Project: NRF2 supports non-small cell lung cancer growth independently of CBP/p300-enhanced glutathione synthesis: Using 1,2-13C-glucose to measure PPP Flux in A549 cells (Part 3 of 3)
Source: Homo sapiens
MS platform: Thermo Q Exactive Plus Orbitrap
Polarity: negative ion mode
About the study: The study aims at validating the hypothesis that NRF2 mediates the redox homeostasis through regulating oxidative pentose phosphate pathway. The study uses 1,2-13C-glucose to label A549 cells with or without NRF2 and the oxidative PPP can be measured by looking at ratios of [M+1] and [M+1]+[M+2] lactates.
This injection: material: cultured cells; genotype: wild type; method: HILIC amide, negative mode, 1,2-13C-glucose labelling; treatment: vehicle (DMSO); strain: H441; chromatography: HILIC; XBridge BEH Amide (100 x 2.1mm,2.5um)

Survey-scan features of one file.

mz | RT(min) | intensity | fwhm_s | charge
170.023 | 2.18 | 5.0e5 | 8 | -
346.872 | 2.19 | 4.0e6 | 23 | -
125.096 | 2.19 | 3.7e6 | 1 | -
348.870 | 2.19 | 2.6e6 | 25 | -
178.050 | 2.19 | 1.4e6 | 11 | 1
158.938 | 2.19 | 1.3e6 | 41 | -
355.838 | 2.19 | 1.1e6 | 7 | -
350.867 | 2.19 | 5.9e5 | 16 | -
123.901 | 2.20 | 3.0e6 | 1 | -
357.835 | 2.20 | 8.8e5 | 26 | -
155.001 | 2.20 | 6.1e5 | 22 | -
125.899 | 2.21 | 9.8e5 | 6 | -
176.843 | 2.22 | 8.0e5 | 27 | -
150.055 | 2.22 | 6.5e5 | 3 | -
145.024 | 2.22 | 5.8e5 | 6 | -
179.022 | 2.22 | 9.8e5 | 6 | -
124.990 | 2.22 | 7.5e5 | 6 | -
234.065 | 2.22 | 4.2e5 | 8 | -
125.035 | 2.23 | 5.0e5 | 8 | -
258.135 | 2.24 | 2.1e6 | 3 | 1
135.030 | 2.26 | 8.0e5 | 6 | -
189.038 | 2.26 | 3.8e5 | 11 | -
699.492 | 2.26 | 5.1e5 | 3 | 1
259.059 | 2.27 | 7.1e5 | 8 | -
216.124 | 2.27 | 5.6e5 | 3 | -
384.251 | 2.27 | 1.9e6 | 3 | 1
280.042 | 2.27 | 7.0e5 | 6 | -
178.017 | 2.27 | 5.4e5 | 14 | -
164.983 | 2.27 | 3.7e5 | 14 | -
247.032 | 2.27 | 3.7e5 | 9 | -
172.036 | 2.27 | 3.5e5 | 7 | -
134.864 | 2.28 | 4.5e6 | 59 | -
281.036 | 2.28 | 1.6e6 | 6 | 1
201.088 | 2.28 | 3.7e5 | 8 | -
229.119 | 2.28 | 3.5e5 | 19 | -
178.839 | 2.28 | 3.4e5 | 28 | -
61.987 | 2.29 | 1.8e6 | 3 | -
245.034 | 2.29 | 1.1e6 | 9 | -
243.062 | 2.29 | 7.9e5 | 7 | 1
241.965 | 2.29 | 4.2e5 | 17 | -
